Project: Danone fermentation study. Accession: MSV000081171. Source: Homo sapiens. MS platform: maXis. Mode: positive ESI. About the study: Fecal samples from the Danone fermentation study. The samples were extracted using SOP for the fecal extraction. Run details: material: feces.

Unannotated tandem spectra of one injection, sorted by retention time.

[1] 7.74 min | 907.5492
907.553 / 100, 905.605 / 8, 503.237 / 6, 365.133 / 6, 483.385 / 4
357.259 / 4, 227.006 / 4, 124.997 / 3, 905.528 / 3, 481.379 / 3
449.327 / 3, 265.101 / 3, 489.339 / 3, 600.373 / 3, 181.084 / 3
288.343 / 3, 445.344 / 3, 751.543 / 3, 259.119 / 3, 189.088 / 2
224.034 / 2, 517.356 / 2, 689.508 / 2, 313.233 / 2, 375.228 / 2
433.240 / 2, 687.311 / 2, 904.537 / 2, 379.151 / 2, 447.316 / 2
245.227 / 2, 291.183 / 2, 419.240 / 2, 547.847 / 2, 639.607 / 2
755.192 / 2

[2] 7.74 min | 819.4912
819.499 / 100, 817.560 / 11, 475.333 / 4, 184.078 / 4, 449.259 / 4
815.486 / 4, 817.078 / 4, 815.574 / 4, 247.211 / 3, 365.146 / 3
815.547 / 3, 149.095 / 3, 313.241 / 3, 267.157 / 3, 337.102 / 3
141.166 / 3, 445.316 / 3, 490.340 / 3, 720.593 / 3, 459.202 / 3
798.566 / 3, 191.152 / 3, 242.197 / 3, 415.816 / 3, 706.695 / 3
236.165 / 2, 501.303 / 2, 100.118 / 2, 255.117 / 2, 343.252 / 2
564.240 / 2, 786.447 / 2, 505.352 / 2, 125.094 / 2, 155.147 / 2
356.993 / 2

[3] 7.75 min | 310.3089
310.308 / 100, 123.118 / 20, 270.267 / 19, 125.144 / 14, 209.115 / 11
165.160 / 10, 234.225 / 9, 252.273 / 9, 111.116 / 8, 307.101 / 8
170.154 / 8, 257.164 / 7, 141.981 / 7, 207.213 / 7, 213.188 / 6
81.068 / 5, 95.086 / 5, 205.187 / 5, 293.284 / 5

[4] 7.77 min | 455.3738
455.375 / 100, 155.104 / 13, 133.098 / 13, 135.115 / 11, 175.146 / 11
421.341 / 11, 419.347 / 11, 338.118 / 10, 437.341 / 10, 453.305 / 10
107.090 / 10, 145.097 / 10, 167.142 / 10, 398.759 / 9, 405.225 / 9
125.098 / 9, 219.200 / 9, 380.335 / 9, 225.134 / 8, 291.267 / 8
173.131 / 8, 207.049 / 8, 416.483 / 8, 164.151 / 8, 177.162 / 8
185.097 / 7, 164.111 / 7, 235.168 / 7, 438.343 / 7, 452.360 / 7
105.062 / 7, 142.950 / 7, 155.084 / 7, 195.172 / 7, 452.510 / 7
93.068 / 6

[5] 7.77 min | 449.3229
449.325 / 100, 447.299 / 4, 297.256 / 4, 91.039 / 3, 371.120 / 3
161.131 / 3, 446.361 / 3, 125.133 / 3, 249.245 / 3, 206.903 / 3
294.216 / 3, 369.372 / 3, 445.291 / 3, 133.068 / 3, 107.089 / 3
113.078 / 2, 378.040 / 2, 393.326 / 2, 121.098 / 2, 296.978 / 2
343.146 / 2, 396.964 / 2, 97.099 / 2, 308.260 / 2, 447.195 / 2
259.246 / 2, 427.337 / 2, 428.360 / 2, 113.059 / 2, 155.089 / 2
447.338 / 2, 81.069 / 2, 159.116 / 2, 163.148 / 2, 243.210 / 2
429.348 / 2

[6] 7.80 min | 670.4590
670.459 / 100, 667.507 / 22, 668.504 / 16, 667.447 / 15, 667.972 / 10
215.149 / 8, 244.164 / 6, 389.249 / 5, 186.124 / 5, 426.315 / 4
666.425 / 4, 659.443 / 4, 635.472 / 4, 313.040 / 4, 668.365 / 3
527.369 / 3, 637.575 / 3, 313.205 / 3, 365.162 / 3, 273.192 / 3
321.153 / 3, 653.416 / 3, 297.272 / 3, 302.191 / 3, 357.280 / 3
651.463 / 3, 135.113 / 2, 265.178 / 2, 326.295 / 2, 660.952 / 2

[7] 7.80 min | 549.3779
549.379 / 100, 547.371 / 16, 546.355 / 12, 337.108 / 10, 446.099 / 9
377.324 / 8, 249.150 / 7, 538.358 / 6, 475.342 / 6, 219.146 / 6
250.158 / 6, 341.295 / 5, 359.159 / 5, 483.264 / 5, 127.112 / 5
245.150 / 5, 331.260 / 5, 137.133 / 4, 348.319 / 4, 546.875 / 4
460.334 / 4, 545.935 / 4, 157.121 / 4, 427.232 / 4, 465.316 / 4
467.353 / 4, 529.407 / 4, 174.148 / 4, 305.230 / 4, 309.057 / 4
546.467 / 4, 102.062 / 4, 446.280 / 4, 469.173 / 4, 469.337 / 4
489.231 / 4

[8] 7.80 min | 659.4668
117.091 / 100, 273.186 / 50, 215.141 / 31, 175.131 / 22, 81.034 / 21
644.456 / 18, 657.468 / 18, 161.094 / 17, 291.220 / 16, 620.432 / 16
186.124 / 15, 118.091 / 15, 177.108 / 14, 233.173 / 14, 142.949 / 13
635.669 / 13, 302.204 / 13, 656.470 / 13, 505.113 / 12, 657.702 / 12
147.119 / 12, 643.445 / 12, 643.565 / 12, 289.178 / 10, 302.721 / 10
419.990 / 10, 199.144 / 10, 622.401 / 10, 656.422 / 10, 177.130 / 9
189.133 / 9, 203.180 / 9, 530.356 / 9, 148.121 / 9, 275.059 / 9
630.993 / 9

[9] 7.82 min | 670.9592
670.958 / 100, 667.509 / 23, 668.517 / 17, 117.092 / 12, 215.146 / 10
667.452 / 9, 669.440 / 8, 186.121 / 8, 273.190 / 8, 667.986 / 8
659.959 / 7, 668.367 / 6, 142.939 / 5, 244.166 / 5, 233.175 / 4
603.407 / 4, 302.212 / 4, 659.999 / 4, 659.449 / 4, 668.581 / 4
87.040 / 4, 668.980 / 4, 355.284 / 3, 120.963 / 3, 155.838 / 3
649.260 / 3, 226.119 / 3, 137.095 / 3, 175.136 / 3, 228.139 / 3
667.130 / 3, 668.918 / 3

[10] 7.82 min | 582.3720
582.369 / 100, 87.044 / 25, 580.384 / 11, 200.126 / 9, 559.884 / 7
559.376 / 6, 367.131 / 6, 575.367 / 6, 85.032 / 6, 335.674 / 6
120.019 / 5, 395.343 / 5, 469.331 / 5, 223.088 / 5, 267.158 / 5
275.170 / 5, 430.294 / 5, 580.296 / 5, 579.422 / 5, 287.185 / 5
543.477 / 5, 423.973 / 4, 151.152 / 4, 279.171 / 4, 403.237 / 4
133.091 / 4, 227.123 / 4, 186.110 / 4, 370.098 / 4, 515.201 / 4
139.069 / 4, 184.074 / 4, 187.111 / 4, 235.039 / 4, 575.874 / 4
385.295 / 4

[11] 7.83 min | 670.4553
670.457 / 100, 667.513 / 30, 668.511 / 19, 667.977 / 14, 667.448 / 8
244.170 / 6, 117.091 / 6, 283.263 / 6, 497.713 / 5, 302.214 / 5
369.259 / 5, 621.396 / 5, 175.137 / 5, 415.232 / 5, 389.246 / 5
653.453 / 5, 659.480 / 5, 207.133 / 5, 209.129 / 5, 425.348 / 5
291.217 / 5, 167.101 / 4, 666.461 / 4, 483.346 / 4, 667.222 / 4
667.297 / 4, 169.093 / 4, 295.236 / 4, 447.289 / 4, 235.210 / 4
331.223 / 4, 663.681 / 3, 668.599 / 3, 233.180 / 3, 229.159 / 3
271.151 / 3

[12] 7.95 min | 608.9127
87.044 / 100, 425.343 / 74, 606.413 / 39, 421.344 / 35, 608.917 / 31
605.442 / 28, 166.128 / 27, 451.320 / 23, 371.240 / 22, 267.158 / 20
80.948 / 20, 235.832 / 20, 151.111 / 19, 168.958 / 18, 440.119 / 18
123.118 / 17, 195.162 / 17, 244.167 / 17, 200.121 / 16, 420.375 / 16
607.341 / 16, 263.134 / 16, 287.194 / 16, 357.273 / 16, 365.117 / 16
393.358 / 16, 251.167 / 15, 591.396 / 15, 263.247 / 15, 412.366 / 15
221.142 / 14, 321.240 / 14, 588.387 / 14, 279.229 / 13, 313.324 / 13
599.396 / 13

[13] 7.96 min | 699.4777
699.480 / 100, 697.504 / 14, 117.093 / 14, 697.003 / 11, 175.135 / 11
540.464 / 10, 337.104 / 10, 184.073 / 9, 697.468 / 9, 663.476 / 7
522.453 / 5, 688.481 / 5, 407.242 / 5, 584.445 / 5, 161.997 / 5
619.035 / 4, 415.258 / 4, 244.146 / 4, 380.337 / 4, 696.434 / 4
401.218 / 4, 628.459 / 4, 121.099 / 4, 273.154 / 4, 320.234 / 4
505.347 / 4, 233.177 / 4, 253.261 / 3, 277.067 / 3, 696.471 / 3
159.111 / 3, 245.178 / 3, 465.356 / 3, 689.493 / 3, 288.922 / 3

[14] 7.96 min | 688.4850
117.093 / 100, 186.123 / 89, 175.132 / 85, 686.490 / 59, 215.146 / 57
685.509 / 54, 244.167 / 46, 233.178 / 46, 685.462 / 41, 302.206 / 40
299.727 / 39, 685.418 / 39, 333.165 / 38, 302.715 / 37, 487.319 / 34
373.278 / 34, 315.151 / 33, 333.220 / 33, 466.341 / 29, 255.155 / 26
531.376 / 26, 291.217 / 26, 371.170 / 25, 301.189 / 24, 667.474 / 24
245.169 / 24, 383.214 / 24, 686.965 / 23, 140.117 / 22, 187.130 / 22
229.138 / 22, 353.275 / 21, 371.252 / 21, 448.289 / 21, 221.187 / 21
319.226 / 21

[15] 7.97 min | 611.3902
611.389 / 100, 609.418 / 19, 425.344 / 14, 229.148 / 12, 87.043 / 12
203.128 / 11, 608.915 / 10, 317.170 / 8, 608.383 / 6, 588.401 / 5
608.472 / 4, 200.121 / 4, 421.354 / 4, 227.180 / 4, 291.198 / 4
417.268 / 4, 572.107 / 4, 426.348 / 3, 608.437 / 3, 243.223 / 3
608.712 / 3, 168.074 / 3, 258.168 / 3, 173.138 / 3, 203.178 / 3
283.156 / 3, 459.397 / 3

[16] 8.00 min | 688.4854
186.122 / 100, 117.091 / 78, 175.132 / 47, 233.173 / 27, 273.185 / 26
215.153 / 23, 685.496 / 20, 531.380 / 19, 389.271 / 16, 244.165 / 15
389.249 / 15, 686.449 / 15, 391.176 / 14, 291.230 / 13, 196.177 / 12
323.173 / 12, 389.772 / 12, 421.316 / 12, 686.504 / 12, 443.313 / 12
448.300 / 12, 395.377 / 11, 408.054 / 11, 661.483 / 11, 135.048 / 11
685.430 / 11, 649.675 / 10

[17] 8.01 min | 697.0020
696.997 / 100, 117.093 / 89, 273.186 / 71, 693.463 / 67, 215.148 / 59
688.478 / 56, 175.134 / 49, 244.166 / 49, 233.170 / 44, 505.348 / 43
695.479 / 40, 300.236 / 35, 157.123 / 33, 507.367 / 33, 125.099 / 32
337.106 / 32, 401.237 / 32, 159.097 / 29, 264.207 / 28, 176.135 / 27
686.499 / 27, 250.241 / 27, 243.073 / 24, 313.197 / 24, 346.873 / 24
686.985 / 24, 216.145 / 23, 517.380 / 23, 219.274 / 23

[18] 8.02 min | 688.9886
687.420 / 100, 117.091 / 76, 244.167 / 39, 175.132 / 34, 302.709 / 28
429.279 / 25, 81.032 / 22, 389.254 / 19, 215.146 / 18, 291.214 / 18
186.125 / 17, 686.433 / 17, 685.476 / 15, 87.044 / 13, 365.132 / 12
327.126 / 12, 483.329 / 12, 420.806 / 11, 619.383 / 11, 447.290 / 11
505.319 / 11, 176.136 / 10, 274.254 / 10, 601.965 / 10, 687.242 / 10
85.100 / 10, 99.081 / 10, 246.147 / 10, 287.237 / 10, 677.438 / 10
233.175 / 9

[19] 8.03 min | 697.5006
697.505 / 100, 186.126 / 91, 117.089 / 87, 273.186 / 62, 291.213 / 61
302.213 / 60, 311.294 / 47, 175.131 / 46, 215.142 / 45, 695.478 / 37
81.035 / 35, 143.110 / 33, 694.449 / 31, 523.390 / 30, 166.120 / 29
101.094 / 29, 371.103 / 26, 115.073 / 26, 331.235 / 25, 677.501 / 25
123.082 / 24, 255.154 / 24, 261.107 / 24, 694.500 / 24, 87.044 / 23
215.109 / 23, 153.089 / 21, 337.101 / 21, 379.220 / 20, 582.461 / 20
479.325 / 20, 640.778 / 20

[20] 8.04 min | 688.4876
117.091 / 100, 186.125 / 63, 685.485 / 46, 244.169 / 43, 686.476 / 38
299.733 / 32, 447.290 / 32, 157.120 / 31, 233.175 / 31, 215.143 / 29
273.184 / 27, 175.114 / 26, 533.392 / 24, 679.467 / 23, 101.094 / 22
331.235 / 22, 260.230 / 21, 87.043 / 20, 621.420 / 20, 302.202 / 19
433.250 / 18, 302.712 / 18, 255.152 / 18, 244.144 / 16, 325.254 / 16
209.115 / 15, 389.243 / 15, 241.120 / 14, 313.193 / 14, 361.212 / 14
473.222 / 14, 517.370 / 14, 349.253 / 14

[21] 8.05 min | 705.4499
365.139 / 100, 184.075 / 61, 703.495 / 58, 366.138 / 20, 701.497 / 15
702.486 / 12, 433.222 / 12, 87.045 / 10, 255.077 / 9, 499.276 / 9
702.543 / 9, 424.296 / 8, 558.377 / 8, 357.269 / 8, 702.379 / 8
137.110 / 7, 284.858 / 7, 403.249 / 6, 687.497 / 6, 165.087 / 6
337.105 / 6, 652.592 / 6, 662.247 / 6, 131.064 / 6, 233.172 / 6
441.779 / 6, 686.477 / 6, 196.144 / 6, 237.136 / 6, 262.917 / 6
217.081 / 5, 319.223 / 5, 635.403 / 5, 399.240 / 5, 481.262 / 5

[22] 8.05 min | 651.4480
337.105 / 100, 651.446 / 20, 338.107 / 16, 649.444 / 8, 311.293 / 4
649.397 / 3

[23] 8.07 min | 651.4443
337.105 / 100, 338.108 / 19, 651.448 / 13, 337.065 / 4, 339.108 / 4
649.434 / 3

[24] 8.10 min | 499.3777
499.377 / 100, 497.387 / 16, 497.364 / 15, 85.103 / 3, 349.274 / 3
465.352 / 3, 195.142 / 3, 496.348 / 3, 497.282 / 3, 455.302 / 2
166.097 / 2, 215.126 / 2, 277.179 / 2, 467.375 / 2, 478.320 / 2
397.274 / 2, 210.122 / 2, 242.142 / 2, 242.921 / 2, 279.206 / 2
183.108 / 2, 203.140 / 2, 241.141 / 2, 179.147 / 2, 399.303 / 2
480.355 / 2, 303.196 / 2, 323.230 / 2, 496.982 / 2, 497.317 / 2
296.235 / 2, 481.402 / 2, 485.306 / 2, 402.740 / 2, 496.490 / 2
327.232 / 2

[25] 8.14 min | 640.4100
640.411 / 100, 87.044 / 33, 638.433 / 13, 637.936 / 12, 337.101 / 9
637.441 / 8, 229.142 / 6, 617.904 / 6, 200.120 / 5, 81.029 / 5
261.169 / 4, 85.098 / 4, 325.216 / 3, 552.405 / 3, 227.125 / 3
203.124 / 3, 221.150 / 3, 295.195 / 3, 205.869 / 3, 595.260 / 3
631.434 / 2, 198.084 / 2, 327.149 / 2, 497.381 / 2, 580.465 / 2
177.084 / 2, 241.107 / 2, 157.086 / 2, 542.700 / 2, 617.367 / 2
315.173 / 2, 638.360 / 2

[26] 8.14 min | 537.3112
537.307 / 100, 535.392 / 30, 281.297 / 16, 282.277 / 15, 535.315 / 11
337.106 / 10, 87.042 / 9, 299.305 / 9, 185.187 / 8, 517.389 / 7
175.130 / 7, 535.351 / 7, 137.067 / 6, 157.114 / 6, 165.088 / 6
209.102 / 6, 263.229 / 6, 183.213 / 5, 209.156 / 5, 278.104 / 5
119.077 / 5, 299.280 / 5, 256.264 / 5, 143.098 / 5, 223.172 / 5
475.047 / 5, 122.105 / 5, 181.098 / 5, 218.154 / 5, 233.115 / 5
251.043 / 5, 291.220 / 5, 311.295 / 5, 149.092 / 4, 182.049 / 4
195.094 / 4

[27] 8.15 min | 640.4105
640.410 / 100, 637.928 / 26, 87.043 / 21, 637.448 / 17, 638.435 / 17
200.122 / 7, 337.108 / 7, 637.387 / 6, 203.130 / 6, 475.292 / 5
638.628 / 5, 313.288 / 5, 81.033 / 5, 261.165 / 5, 638.527 / 4
316.221 / 4, 319.194 / 4, 169.087 / 4, 325.193 / 4, 141.096 / 4
258.168 / 4, 318.172 / 4, 637.511 / 4, 453.365 / 3, 487.360 / 3
229.147 / 3, 631.907 / 3, 186.988 / 3, 481.351 / 3, 212.796 / 3
456.384 / 3, 425.299 / 3

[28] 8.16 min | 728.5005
728.499 / 100, 726.522 / 16, 117.093 / 14, 726.013 / 12, 724.597 / 9
233.176 / 8, 273.188 / 6, 244.165 / 4, 725.620 / 4, 725.535 / 4
726.618 / 4, 337.108 / 4, 115.075 / 3, 117.060 / 3, 506.335 / 3
725.413 / 3, 302.214 / 3, 81.030 / 3, 296.192 / 2, 196.144 / 2
134.827 / 2, 175.113 / 2, 234.145 / 2, 447.306 / 2, 195.146 / 2
101.094 / 2, 289.223 / 2, 482.381 / 2, 89.059 / 2, 385.196 / 2
571.380 / 2

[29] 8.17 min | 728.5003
728.500 / 100, 117.090 / 16, 726.026 / 15, 726.529 / 13, 175.132 / 11
273.187 / 7, 233.176 / 5, 724.596 / 4, 302.209 / 4, 725.511 / 4
725.452 / 4, 331.207 / 3, 711.558 / 3, 621.421 / 3, 412.284 / 3
452.840 / 3, 619.407 / 3, 155.110 / 2, 313.199 / 2, 726.329 / 2
215.140 / 2, 309.231 / 2, 87.044 / 2, 718.018 / 2, 337.100 / 2
298.311 / 2, 505.337 / 2, 447.301 / 2, 205.157 / 2, 174.126 / 2
545.969 / 2

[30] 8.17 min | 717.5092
175.132 / 100, 186.123 / 91, 117.090 / 87, 215.143 / 79, 101.097 / 48
717.516 / 39, 715.468 / 35, 157.104 / 34, 302.210 / 33, 244.165 / 28
715.535 / 27, 115.076 / 24, 244.135 / 22, 680.482 / 21, 81.030 / 21
233.175 / 21, 371.259 / 21, 714.460 / 20, 273.190 / 20, 551.406 / 19
99.082 / 17, 554.479 / 17, 701.504 / 16, 714.531 / 16, 337.117 / 16
141.092 / 15, 366.720 / 15, 119.088 / 14, 313.204 / 14, 176.138 / 13
305.309 / 13, 407.312 / 13, 505.325 / 13, 227.127 / 13, 415.240 / 13

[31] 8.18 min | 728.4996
728.499 / 100, 726.519 / 13, 726.027 / 12, 215.147 / 4, 725.490 / 4
117.092 / 4, 87.045 / 4, 186.121 / 4, 175.131 / 3, 545.365 / 3
725.850 / 2, 99.080 / 2, 108.087 / 2, 313.206 / 2, 302.224 / 2
244.166 / 2, 371.243 / 2, 271.153 / 2, 563.382 / 2, 717.505 / 2
724.572 / 2, 233.177 / 2, 251.195 / 2, 331.213 / 2, 85.103 / 2
133.085 / 2, 137.109 / 2, 247.250 / 1, 157.081 / 1, 265.137 / 1
661.458 / 1

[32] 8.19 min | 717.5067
117.090 / 100, 175.133 / 58, 233.177 / 52, 186.123 / 51, 244.173 / 45
389.258 / 34, 215.148 / 34, 715.467 / 32, 87.048 / 25, 447.295 / 25
234.181 / 23, 115.076 / 23, 291.218 / 22, 715.542 / 22, 302.212 / 17
81.032 / 17, 211.097 / 16, 244.114 / 15, 440.361 / 15, 261.147 / 13
299.302 / 13, 313.198 / 13, 298.107 / 13, 331.238 / 13, 351.218 / 13
519.302 / 13, 176.141 / 13, 280.248 / 12, 714.651 / 12, 559.409 / 12
329.243 / 12, 407.319 / 12, 714.481 / 11

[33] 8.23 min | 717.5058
117.090 / 100, 175.134 / 43, 186.125 / 43, 233.178 / 33, 715.536 / 23
81.032 / 22, 447.314 / 21, 717.516 / 19, 715.446 / 19, 215.141 / 18
273.191 / 17, 389.251 / 17, 159.137 / 16, 505.323 / 16, 621.417 / 15
403.234 / 14, 313.194 / 13, 101.098 / 12, 137.133 / 12, 274.193 / 12
679.460 / 12, 563.374 / 11, 87.045 / 10, 447.280 / 10, 538.135 / 10
99.079 / 10, 389.765 / 10, 487.320 / 10, 127.093 / 9, 157.121 / 9
244.166 / 9, 282.197 / 9, 351.238 / 9, 423.196 / 9, 299.732 / 8

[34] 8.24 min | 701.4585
701.457 / 100, 699.476 / 25, 681.602 / 18, 233.170 / 13, 529.357 / 13
699.612 / 10, 204.157 / 10, 87.045 / 10, 365.138 / 10, 159.115 / 9
698.462 / 8, 513.353 / 8, 241.142 / 8, 175.129 / 8, 232.129 / 7
245.141 / 7, 337.111 / 7, 441.242 / 7, 493.355 / 7, 683.612 / 7
108.084 / 7, 195.104 / 7, 654.502 / 7, 230.145 / 6, 699.547 / 6
166.130 / 6, 354.297 / 6, 373.343 / 6, 99.083 / 6, 327.217 / 6
384.294 / 6, 401.264 / 6, 111.083 / 6, 365.237 / 6, 513.250 / 6
573.144 / 6

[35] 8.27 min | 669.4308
669.435 / 100, 667.456 / 29, 87.044 / 26, 666.954 / 26, 667.506 / 11
599.440 / 8, 646.417 / 7, 599.426 / 6, 369.220 / 4, 233.171 / 4
283.260 / 4, 145.083 / 4, 503.840 / 3, 316.199 / 3, 650.492 / 3
258.161 / 3, 337.106 / 3, 666.432 / 3, 498.352 / 3, 109.099 / 3
381.295 / 3, 644.385 / 3, 652.488 / 3, 339.287 / 3, 399.239 / 3
200.121 / 2, 357.070 / 2, 397.238 / 2, 577.273 / 2, 666.386 / 2
399.017 / 2, 480.372 / 2, 566.936 / 2, 666.492 / 2

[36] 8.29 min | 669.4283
669.432 / 100, 87.044 / 32, 667.454 / 21, 666.952 / 19, 667.506 / 10
258.166 / 7, 229.143 / 6, 81.034 / 4, 646.423 / 4, 666.407 / 4
666.462 / 3, 204.134 / 3, 203.132 / 3, 200.118 / 3, 649.467 / 3
457.272 / 3, 99.045 / 3, 155.108 / 3, 261.171 / 3, 372.269 / 2
573.360 / 2, 145.091 / 2, 341.194 / 2, 215.130 / 2, 655.490 / 2
230.144 / 2, 291.166 / 2, 352.362 / 2, 511.406 / 2

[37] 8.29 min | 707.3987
365.138 / 100, 707.405 / 71, 366.138 / 32, 184.072 / 26, 117.093 / 24
337.107 / 21, 705.589 / 13, 705.431 / 12, 705.483 / 11, 242.285 / 10
124.998 / 10, 704.149 / 9, 703.621 / 8, 538.357 / 7, 276.848 / 7
704.477 / 7, 175.134 / 6, 489.321 / 6, 412.318 / 6, 652.348 / 6
651.332 / 6, 364.136 / 6, 103.046 / 6, 704.513 / 6, 185.039 / 6
108.088 / 6, 505.330 / 6, 367.270 / 5, 97.052 / 5, 297.242 / 5
213.015 / 5, 252.136 / 5, 607.414 / 5, 379.322 / 5, 465.048 / 5
687.471 / 5

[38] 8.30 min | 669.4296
669.431 / 100, 667.455 / 29, 87.044 / 24, 666.954 / 23, 229.141 / 6
258.162 / 4, 261.176 / 4, 287.187 / 4, 666.442 / 3, 341.192 / 3
200.117 / 3, 599.432 / 3, 369.225 / 3, 81.031 / 3, 666.483 / 2
646.928 / 2, 264.197 / 2, 227.131 / 2, 665.439 / 2, 316.200 / 2
371.249 / 2, 337.106 / 2, 184.074 / 2, 215.156 / 2, 273.186 / 2
387.245 / 2, 515.319 / 2, 203.141 / 2, 644.499 / 2

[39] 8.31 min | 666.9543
666.954 / 100, 87.044 / 98, 663.460 / 47, 664.453 / 36, 646.435 / 23
533.340 / 22, 664.490 / 21, 229.138 / 20, 233.176 / 17, 649.442 / 17
175.128 / 15, 200.123 / 14, 371.233 / 11, 367.142 / 10, 657.901 / 10
203.125 / 10, 205.139 / 10, 325.196 / 9, 371.252 / 9, 81.014 / 9
149.137 / 9, 200.100 / 9, 215.152 / 9, 319.202 / 9, 383.006 / 9
476.853 / 9, 499.081 / 9, 519.352 / 9

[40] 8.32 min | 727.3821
337.104 / 100, 338.107 / 21, 117.090 / 12, 725.519 / 7, 233.178 / 7
724.400 / 6, 215.158 / 5, 99.083 / 4, 291.213 / 4, 724.460 / 4
175.134 / 3, 299.724 / 3, 724.500 / 3
